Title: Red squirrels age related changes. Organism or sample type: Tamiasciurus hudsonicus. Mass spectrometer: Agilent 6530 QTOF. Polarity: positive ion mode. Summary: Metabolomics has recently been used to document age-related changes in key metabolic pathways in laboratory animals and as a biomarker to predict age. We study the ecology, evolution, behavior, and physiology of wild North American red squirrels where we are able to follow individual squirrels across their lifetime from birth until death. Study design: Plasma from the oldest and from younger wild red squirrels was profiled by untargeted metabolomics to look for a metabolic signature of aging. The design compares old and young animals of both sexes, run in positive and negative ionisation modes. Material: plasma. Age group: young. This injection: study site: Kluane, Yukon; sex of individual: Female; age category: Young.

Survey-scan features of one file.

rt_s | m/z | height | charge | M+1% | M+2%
1404 | 271.262 | 1.5e4 | 1 | 21 | -
1404 | 196.135 | 9.0e3 | 2 | 27 | -
1404 | 598.396 | 8.9e3 | 2 | 55 | -
1404 | 369.352 | 6.6e3 | 1 | 37 | -
1404 | 425.369 | 6.6e3 | 1 | 22 | -
1404 | 293.245 | 5.2e3 | 1 | 25 | -
1404 | 789.611 | 4.6e3 | - | - | -
1404 | 816.580 | 3.8e3 | 1 | 59 | -
1404 | 595.918 | 3.2e3 | 2 | 78 | -
1404 | 573.903 | 3.1e3 | 2 | 82 | -
1404 | 517.338 | 3.0e3 | - | - | -
1404 | 673.527 | 9.3e3 | 1 | 44 | 18
1404 | 310.751 | 8.4e3 | 2 | 48 | -
1404 | 576.387 | 8.1e3 | 2 | 59 | -
1404 | 802.595 | 4.7e3 | - | - | -
1404 | 718.504 | 4.4e3 | - | - | -
1404 | 520.341 | 3.6e3 | - | - | -
1405 | 719.567 | 9.1e3 | 1 | 47 | 16
1405 | 554.373 | 7.7e3 | 2 | 59 | -
1405 | 772.550 | 4.1e3 | 1 | 55 | -
1405 | 776.580 | 3.9e3 | 1 | 50 | -
1405 | 552.395 | 3.1e3 | - | - | -
1405 | 532.362 | 5.4e3 | 2 | 66 | -
1405 | 798.564 | 4.6e3 | 1 | 57 | -
1405 | 842.590 | 3.5e3 | 1 | 47 | -
1406 | 532.357 | 5.9e3 | 2 | 60 | -
1406 | 703.536 | 4.0e3 | 1 | 49 | -
1406 | 997.699 | 3.4e3 | 1 | 54 | -
1406 | 585.379 | 3.2e3 | 1 | 36 | -
1406 | 898.581 | 3.1e3 | 1 | 62 | -
1406 | 510.346 | 5.6e3 | 2 | 59 | -
1406 | 953.677 | 3.2e3 | 1 | 62 | -
1407 | 488.333 | 6.5e3 | 2 | 49 | -
1407 | 447.345 | 5.6e3 | - | - | -
1407 | 419.315 | 6.0e3 | 1 | 37 | -
1407 | 444.308 | 3.3e3 | - | - | -
1407 | 904.736 | 3.0e3 | - | - | -
1408 | 865.623 | 3.4e3 | 1 | 63 | 23
1408 | 571.398 | 3.3e3 | - | - | -
1408 | 821.594 | 3.3e3 | - | - | -
1408 | 822.576 | 3.0e3 | - | - | -
1408 | 683.505 | 2.8e3 | - | - | -
1409 | 777.575 | 4.2e3 | 1 | 56 | -
1409 | 632.464 | 3.8e3 | 1 | 43 | 24
1409 | 742.504 | 1.3e4 | 1 | 44 | -
1409 | 691.538 | 8.0e3 | 1 | 43 | -
1409 | 265.253 | 5.6e3 | - | - | -
1409 | 393.306 | 3.7e3 | - | - | -
1409 | 733.543 | 3.3e3 | 1 | 73 | -
1410 | 319.260 | 1.0e4 | 1 | 25 | -
1410 | 464.386 | 9.1e3 | 2 | 60 | -
1410 | 541.354 | 9.2e3 | - | - | -
1410 | 378.730 | 4.3e3 | - | - | -
1410 | 689.518 | 3.3e3 | 1 | 49 | -
1411 | 740.488 | 3.2e3 | - | - | -
1411 | 645.490 | 3.1e3 | 1 | 38 | 25
1411 | 542.349 | 3.0e3 | - | - | -
1411 | 526.366 | 2.8e3 | - | - | -
1411 | 800.579 | 1.1e4 | 1 | 46 | -
1411 | 347.295 | 8.5e3 | 1 | 28 | -
1412 | 369.277 | 1.0e4 | 1 | 30 | -
1412 | 364.320 | 3.3e3 | - | - | -
1412 | 557.438 | 3.0e3 | 1 | 37 | -
1413 | 513.411 | 3.4e3 | 1 | 33 | -
1413 | 167.009 | 4.3e3 | - | - | -
1413 | 818.591 | 3.4e3 | - | - | -
1414 | 141.959 | 1.3e4 | - | - | -
1414 | 425.359 | 4.9e3 | - | - | -
1414 | 469.384 | 4.4e3 | - | - | -
1414 | 133.930 | 3.8e3 | - | - | -
1414 | 147.953 | 3.4e3 | - | - | -
1414 | 455.315 | 6.2e3 | 1 | 36 | -
1414 | 608.466 | 6.2e3 | 1 | 41 | -
1414 | 736.537 | 4.5e3 | - | - | -
1414 | 126.986 | 3.8e3 | - | - | -
1414 | 381.334 | 3.6e3 | - | - | -
1414 | 720.571 | 3.4e3 | - | - | -
1415 | 687.548 | 4.5e3 | 1 | 51 | -
1415 | 876.718 | 3.2e3 | - | - | -
1415 | 479.372 | 4.0e3 | 1 | 32 | -
1415 | 855.740 | 3.7e3 | 1 | 59 | 28
1415 | 205.987 | 3.0e3 | - | - | -
1416 | 802.599 | 7.6e3 | 1 | 53 | 31
1416 | 824.580 | 6.9e3 | 1 | 51 | -
1416 | 719.572 | 6.2e3 | - | - | -
1416 | 717.554 | 4.9e3 | - | - | -
1416 | 881.755 | 4.8e3 | 1 | 65 | -
1416 | 421.327 | 3.9e3 | - | - | -
1416 | 877.726 | 1.7e4 | - | - | -
1416 | 903.736 | 1.2e4 | 1 | 43 | 20
1416 | 707.569 | 6.4e3 | 1 | 44 | -
1416 | 912.602 | 5.1e3 | 1 | 45 | 21
1417 | 186.981 | 1.7e4 | - | - | -
1417 | 445.369 | 8.0e3 | 1 | 43 | 12
1417 | 182.969 | 6.2e3 | - | - | -
1417 | 826.596 | 3.1e3 | 1 | 51 | -
1417 | 729.554 | 3.1e3 | 1 | 46 | -
1417 | 98.962 | 2.9e3 | - | - | -
1417 | 655.488 | 3.8e3 | 1 | 49 | -
1418 | 425.341 | 3.7e3 | - | - | -
1418 | 595.420 | 2.8e3 | - | - | -
1418 | 182.630 | 7.6e3 | 2 | 21 | -
1419 | 181.124 | 7.8e3 | 2 | 25 | -
1419 | 323.294 | 7.7e3 | 1 | 23 | -
1419 | 340.355 | 4.3e3 | - | - | -
1419 | 345.277 | 2.8e3 | - | - | -
1419 | 435.342 | 8.6e3 | 1 | 31 | -
1419 | 694.508 | 5.3e3 | 1 | 39 | 25
1419 | 362.340 | 3.4e3 | - | - | -
1419 | 366.237 | 3.4e3 | - | - | -
1420 | 705.554 | 9.6e3 | 1 | 43 | 21
1420 | 351.257 | 6.2e3 | - | - | -
1420 | 727.535 | 5.5e3 | 1 | 54 | 30
1420 | 386.750 | 4.3e3 | - | - | -
1420 | 513.403 | 3.3e3 | 2 | 49 | -
1420 | 451.284 | 1.2e4 | 1 | 27 | 39
1420 | 410.258 | 3.9e3 | - | - | -
1420 | 392.282 | 3.6e3 | - | - | -
1421 | 174.958 | 6.3e3 | - | - | -
1421 | 756.547 | 4.5e3 | - | - | -
1421 | 748.551 | 3.6e3 | - | - | -
1421 | 734.567 | 3.2e3 | - | - | -
1421 | 608.997 | 2.8e3 | - | - | -
1421 | 99.969 | 1.8e4 | - | - | -
1422 | 546.358 | 3.1e3 | - | - | -
1422 | 155.003 | 3.1e3 | - | - | -
1422 | 555.372 | 7.7e3 | 1 | 38 | -
1422 | 176.953 | 3.9e3 | - | - | -
1423 | 323.710 | 1.2e4 | 2 | 42 | -
1423 | 116.986 | 5.3e3 | - | - | -
1423 | 902.729 | 1.7e4 | - | - | -
1423 | 878.729 | 1.0e4 | 1 | 54 | 25
1423 | 539.376 | 7.8e3 | - | - | -
1423 | 101.965 | 7.5e3 | - | - | -
1423 | 896.769 | 2.8e3 | - | - | -
1424 | 740.557 | 4.4e3 | 1 | 51 | -
1424 | 437.358 | 4.0e3 | - | - | -
1424 | 436.276 | 3.1e3 | - | - | -
1424 | 139.984 | 3.0e3 | - | - | -
1424 | 581.453 | 6.1e3 | 1 | 40 | -
1425 | 742.506 | 3.9e3 | - | - | -
1425 | 720.526 | 1.2e4 | - | - | -
1425 | 751.540 | 3.2e3 | 1 | 45 | -
1426 | 379.243 | 1.3e4 | 2 | 57 | -
1426 | 781.506 | 4.9e3 | - | - | -
1426 | 378.245 | 4.8e3 | 2 | 49 | -
1426 | 824.572 | 4.6e3 | 1 | 53 | -
1426 | 721.030 | 4.3e3 | 1 | 24 | -
1426 | 791.526 | 4.3e3 | 1 | 64 | -
1426 | 785.513 | 4.0e3 | 1 | 71 | -
1426 | 726.539 | 3.3e3 | - | - | -
1426 | 375.743 | 3.3e3 | 2 | 56 | -
1426 | 820.546 | 4.4e3 | 1 | 53 | 106
1427 | 497.363 | 1.6e4 | 1 | 31 | 11
1427 | 641.407 | 1.5e4 | 1 | 40 | 16
1427 | 822.561 | 4.3e3 | 1 | 61 | -
1427 | 848.574 | 4.1e3 | - | - | -
1427 | 800.555 | 3.6e3 | - | - | -
1427 | 182.969 | 6.6e3 | - | - | -
1427 | 159.982 | 5.7e3 | - | - | -
1427 | 650.511 | 4.0e3 | 1 | 48 | -
1427 | 672.496 | 3.4e3 | 1 | 52 | -
1427 | 884.599 | 2.9e3 | - | - | -
1428 | 776.539 | 7.6e3 | - | - | -
1428 | 406.760 | 6.2e3 | 2 | 54 | -
1428 | 122.977 | 2.8e3 | - | - | -
1428 | 138.972 | 4.8e3 | - | - | -
1428 | 380.768 | 4.6e3 | - | - | -
1428 | 625.413 | 3.7e3 | 1 | 38 | -
1429 | 127.957 | 1.1e4 | - | - | -
1429 | 173.961 | 8.0e3 | - | - | -
1429 | 169.984 | 6.4e3 | - | - | -
1429 | 142.990 | 5.9e3 | - | - | -
1429 | 469.332 | 4.6e3 | 1 | 38 | -
1429 | 185.988 | 3.3e3 | - | - | -
1429 | 205.988 | 3.3e3 | - | - | -
1429 | 140.995 | 1.5e4 | - | - | -
1429 | 726.513 | 3.4e3 | - | - | -
1429 | 599.436 | 3.3e3 | - | - | -
1429 | 731.566 | 3.2e3 | 1 | 59 | -
1430 | 113.976 | 3.5e3 | - | - | -
1430 | 214.988 | 3.1e3 | - | - | -
1430 | 677.557 | 5.4e3 | 1 | 45 | -
1430 | 699.541 | 4.2e3 | - | - | -
1431 | 850.542 | 2.9e3 | - | - | -
1431 | 791.493 | 3.0e3 | - | - | -
1432 | 778.537 | 1.3e4 | - | - | -
1432 | 800.522 | 1.2e4 | 1 | 52 | -
1432 | 779.534 | 1.1e4 | - | - | -
1432 | 784.496 | 9.8e3 | 1 | 63 | -
1432 | 393.756 | 8.4e3 | 2 | 45 | -
1432 | 708.529 | 6.9e3 | 2 | 78 | -
1432 | 559.395 | 6.0e3 | - | - | -
1432 | 373.244 | 5.9e3 | 2 | 53 | -
1432 | 769.504 | 5.3e3 | - | - | -
1432 | 773.517 | 4.9e3 | - | - | -
1432 | 394.756 | 4.5e3 | 1 | 23 | -
1432 | 770.512 | 4.4e3 | 1 | 74 | -
1432 | 714.541 | 4.2e3 | - | - | -
1432 | 374.243 | 3.2e3 | - | - | -
1432 | 741.548 | 7.0e3 | - | - | -
1432 | 828.552 | 5.4e3 | 1 | 46 | -
1432 | 762.558 | 4.5e3 | - | - | -
1433 | 719.569 | 1.2e4 | 1 | 46 | -
1433 | 826.542 | 9.8e3 | 1 | 53 | -
1433 | 481.369 | 5.5e3 | 1 | 27 | -
1433 | 777.528 | 4.0e3 | - | - | -
1433 | 738.542 | 3.7e3 | - | - | -
1434 | 727.573 | 1.1e4 | 1 | 48 | -
1434 | 169.124 | 9.5e3 | 2 | 18 | -
1434 | 676.528 | 8.8e3 | 1 | 51 | -
1434 | 321.275 | 3.2e3 | - | - | -
1434 | 429.372 | 1.7e4 | 1 | 35 | -
1434 | 318.268 | 9.9e3 | 2 | 39 | -
1434 | 627.535 | 8.9e3 | 1 | 40 | 15
1434 | 338.782 | 4.4e3 | - | - | -
1434 | 210.150 | 4.3e3 | 2 | 26 | -
1434 | 682.480 | 3.6e3 | - | - | -
1435 | 442.321 | 9.7e3 | 2 | 56 | -
1435 | 322.679 | 8.4e3 | 2 | 33 | -
1435 | 592.461 | 8.4e3 | 1 | 40 | -
1435 | 299.296 | 7.2e3 | - | - | -
1435 | 425.341 | 6.8e3 | 1 | 30 | -
1435 | 776.524 | 6.6e3 | - | - | -
1435 | 620.491 | 6.2e3 | 1 | 46 | -
1435 | 585.360 | 4.9e3 | 1 | 37 | -
1435 | 839.572 | 3.5e3 | - | - | -
1435 | 575.863 | 2.9e3 | - | - | -
1435 | 293.179 | 1.3e4 | 2 | 44 | -
1435 | 566.413 | 1.1e4 | - | - | -
1435 | 566.876 | 4.9e3 | - | - | -
1435 | 831.578 | 4.3e3 | 2 | 122 | -
1435 | 840.567 | 4.3e3 | 2 | 76 | -
1435 | 313.690 | 4.2e3 | 2 | 50 | -
1435 | 323.676 | 3.8e3 | - | - | -
1436 | 578.461 | 4.5e3 | - | - | -
1436 | 649.334 | 4.2e3 | - | - | -
1436 | 558.380 | 9.9e3 | 2 | 60 | -
1436 | 803.550 | 6.2e3 | - | - | -
1436 | 823.575 | 5.6e3 | 2 | 93 | -
1436 | 434.323 | 5.6e3 | 2 | 61 | -
1436 | 537.417 | 3.1e3 | 1 | 56 | -
1436 | 590.475 | 3.0e3 | - | - | -
1437 | 550.384 | 1.1e4 | 2 | 62 | -
1437 | 815.575 | 5.6e3 | 2 | 88 | -
1437 | 672.338 | 4.4e3 | 1 | 51 | 30
1437 | 559.873 | 4.1e3 | 2 | 77 | -
1437 | 315.681 | 3.6e3 | 2 | 52 | -
1437 | 915.145 | 3.2e3 | 2 | 114 | -
1437 | 633.335 | 9.5e3 | 1 | 34 | 48
1437 | 314.682 | 9.2e3 | 2 | 40 | -
1437 | 742.540 | 7.6e3 | 1 | 50 | -
1437 | 615.360 | 7.5e3 | 1 | 37 | -
1437 | 733.543 | 4.7e3 | 1 | 23 | -
1437 | 784.574 | 4.1e3 | 1 | 46 | -
1437 | 649.945 | 3.9e3 | 2 | 113 | -
1437 | 305.695 | 3.1e3 | 2 | 45 | -
1437 | 722.545 | 3.0e3 | - | - | -
1438 | 384.746 | 1.0e4 | 2 | 45 | -
1438 | 562.450 | 3.2e3 | 1 | 44 | -
1439 | 726.544 | 1.4e4 | 1 | 51 | -
1439 | 715.574 | 1.1e4 | 1 | 43 | -
1439 | 768.552 | 1.0e4 | 1 | 46 | 20
1439 | 748.529 | 6.0e3 | 1 | 49 | -
1439 | 737.558 | 4.0e3 | - | - | -
1440 | 826.537 | 1.7e4 | 1 | 52 | -
1440 | 421.754 | 5.2e3 | 2 | 54 | -
1440 | 790.535 | 5.1e3 | 1 | 52 | -
1440 | 664.524 | 3.4e3 | 1 | 49 | -
1440 | 176.953 | 3.3e3 | - | - | -
1441 | 909.545 | 8.0e3 | 1 | 61 | 23
1441 | 133.930 | 3.5e3 | - | - | -
1441 | 409.754 | 1.6e4 | 2 | 45 | -
1441 | 901.724 | 1.2e4 | 1 | 61 | -
1441 | 702.544 | 1.0e4 | - | - | -
1441 | 877.720 | 9.3e3 | 1 | 64 | -
1441 | 724.527 | 6.9e3 | - | - | -
1441 | 719.556 | 2.8e3 | - | - | -
1442 | 860.496 | 4.9e3 | 1 | 61 | 42
1442 | 870.521 | 3.1e3 | 1 | 62 | -
1442 | 836.504 | 3.8e3 | 1 | 60 | 46
1442 | 446.761 | 3.6e3 | - | - | -
1442 | 846.520 | 3.1e3 | 1 | 58 | -
1443 | 476.315 | 8.1e3 | 1 | 32 | 14
1443 | 589.245 | 7.5e3 | 1 | 47 | 19
1443 | 718.541 | 3.9e3 | - | - | -
1443 | 846.529 | 3.1e3 | 1 | 60 | -
1443 | 397.755 | 1.7e4 | 2 | 51 | -
1443 | 691.575 | 4.6e3 | 1 | 49 | -
1444 | 787.531 | 4.9e3 | - | - | -
1444 | 752.041 | 4.4e3 | 1 | 56 | -
1444 | 761.538 | 3.0e3 | 1 | 62 | -
1444 | 776.578 | 9.4e3 | - | - | -
1444 | 749.035 | 7.6e3 | 2 | 98 | -
1444 | 815.539 | 3.8e3 | - | - | -
1444 | 759.021 | 3.3e3 | 1 | 40 | -
1445 | 792.553 | 1.8e4 | 1 | 57 | 21
1445 | 400.765 | 1.5e4 | 2 | 48 | -
1445 | 380.251 | 1.2e4 | 2 | 46 | -
1445 | 381.250 | 6.1e3 | 2 | 38 | -
1445 | 379.251 | 3.9e3 | 2 | 48 | -
1445 | 731.534 | 9.1e3 | 2 | 84 | -
1445 | 401.763 | 7.4e3 | 1 | 23 | -
1445 | 758.021 | 3.5e3 | - | - | -
1445 | 728.029 | 3.0e3 | 1 | 48 | 51
1446 | 372.267 | 6.5e3 | - | - | -
1446 | 728.554 | 5.1e3 | - | - | -
1446 | 731.032 | 3.3e3 | - | - | -
1446 | 752.550 | 3.2e3 | - | - | -
1446 | 399.763 | 4.0e3 | 2 | 51 | -
1446 | 397.264 | 3.4e3 | - | - | -
1446 | 795.525 | 3.4e3 | 2 | 60 | -
1447 | 786.040 | 4.8e3 | 2 | 110 | -
1447 | 402.264 | 3.8e3 | 2 | 45 | -
1447 | 761.033 | 3.1e3 | 1 | 62 | -
1447 | 690.541 | 2.9e3 | - | - | -
1447 | 434.761 | 7.2e3 | 2 | 50 | -
1447 | 788.526 | 4.4e3 | - | - | -
1447 | 789.544 | 3.1e3 | - | - | -
1448 | 774.041 | 7.0e3 | 2 | 110 | -
1448 | 403.754 | 6.6e3 | 2 | 38 | -
1448 | 784.026 | 2.9e3 | 1 | 59 | -
1449 | 431.748 | 6.9e3 | 2 | 50 | -
1449 | 361.166 | 5.8e3 | 1 | 29 | 40
1449 | 526.329 | 3.4e3 | 1 | 45 | -
1449 | 800.533 | 3.1e3 | 2 | 88 | -
1449 | 825.538 | 1.3e4 | 2 | 107 | -
1449 | 834.526 | 7.4e3 | 2 | 80 | -
1449 | 810.567 | 5.5e3 | - | - | -
1449 | 707.540 | 5.3e3 | - | - | -
1449 | 430.747 | 3.8e3 | 2 | 55 | -
1449 | 432.749 | 3.1e3 | 2 | 63 | -
1450 | 391.754 | 4.5e3 | 2 | 50 | -
1450 | 795.029 | 3.6e3 | - | - | -
1450 | 813.540 | 7.9e3 | 2 | 110 | -
1450 | 764.523 | 7.1e3 | 1 | 59 | -
1450 | 822.528 | 4.2e3 | - | - | -
1450 | 823.526 | 3.6e3 | 2 | 71 | -
1452 | 786.572 | 5.3e3 | - | - | -
1454 | 740.528 | 1.7e4 | 1 | 45 | 13
1454 | 810.535 | 1.1e4 | 2 | 70 | -
1454 | 741.528 | 7.6e3 | 1 | 29 | -
1454 | 810.028 | 2.9e3 | - | - | -
1455 | 419.748 | 8.7e3 | 2 | 60 | -
1455 | 337.167 | 7.6e3 | 1 | 19 | -
1455 | 762.516 | 3.9e3 | 1 | 55 | -
1455 | 775.051 | 2.8e3 | 2 | 102 | -
1455 | 502.330 | 1.3e4 | 1 | 30 | -
1455 | 751.571 | 7.7e3 | 1 | 54 | -
1455 | 285.133 | 5.3e3 | 2 | 42 | -
1455 | 418.749 | 5.0e3 | 2 | 57 | -
1455 | 678.544 | 3.9e3 | 1 | 39 | -
1456 | 367.336 | 9.4e3 | 1 | 30 | 8
1456 | 615.262 | 7.4e3 | 1 | 43 | 18
1456 | 824.573 | 5.1e3 | 1 | 60 | -
1456 | 866.524 | 3.8e3 | 1 | 61 | -
1456 | 884.497 | 3.4e3 | - | - | -
1456 | 923.495 | 2.9e3 | 1 | 74 | -
1456 | 141.959 | 9.1e3 | - | - | -
1456 | 716.560 | 4.8e3 | - | - | -
1456 | 777.033 | 4.6e3 | 2 | 74 | -
1456 | 159.982 | 3.3e3 | - | - | -
1456 | 872.534 | 3.2e3 | 1 | 69 | -
1457 | 794.568 | 1.8e4 | 1 | 51 | -
1457 | 140.996 | 9.8e3 | - | - | -
1457 | 816.547 | 9.5e3 | 1 | 64 | -
1457 | 127.957 | 6.3e3 | - | - | -
1457 | 142.990 | 3.7e3 | - | - | -
1457 | 818.559 | 3.6e3 | 1 | 61 | -
1457 | 717.575 | 3.3e3 | - | - | -
1457 | 174.959 | 3.0e3 | - | - | -
1457 | 786.028 | 3.0e3 | - | - | -
1457 | 145.955 | 1.3e4 | 1 | 11 | 13
1457 | 385.755 | 1.2e4 | 2 | 53 | -
1457 | 99.969 | 1.1e4 | - | - | -
1457 | 776.537 | 5.7e3 | 2 | 82 | -
1457 | 101.965 | 4.5e3 | - | - | -
1457 | 780.042 | 4.3e3 | - | - | -
1457 | 116.986 | 3.2e3 | - | - | -
1457 | 909.541 | 2.9e3 | - | - | -
1458 | 173.962 | 5.0e3 | - | - | -
1458 | 404.762 | 4.6e3 | 2 | 46 | -
1458 | 798.545 | 3.8e3 | - | - | -
1458 | 797.564 | 3.6e3 | - | - | -
1458 | 791.548 | 3.0e3 | 2 | 70 | -
1458 | 727.573 | 1.8e4 | 1 | 49 | -
1458 | 372.273 | 5.6e3 | 2 | 50 | -
1458 | 788.548 | 4.0e3 | 1 | 67 | 67
1458 | 789.035 | 3.0e3 | 2 | 89 | -
1459 | 817.047 | 4.8e3 | 2 | 127 | -
1460 | 478.330 | 1.4e4 | 1 | 29 | 6
1460 | 431.749 | 6.5e3 | - | - | -
1460 | 385.168 | 5.3e3 | 1 | 24 | 41
1460 | 825.540 | 1.7e4 | 2 | 103 | -
1460 | 834.558 | 9.7e3 | - | - | -
1460 | 856.581 | 8.9e3 | 1 | 50 | 20
1460 | 835.027 | 7.6e3 | 2 | 90 | -
1460 | 430.749 | 4.3e3 | 2 | 51 | -
1460 | 444.259 | 2.8e3 | 2 | 82 | -
1461 | 591.263 | 5.9e3 | 1 | 43 | 13
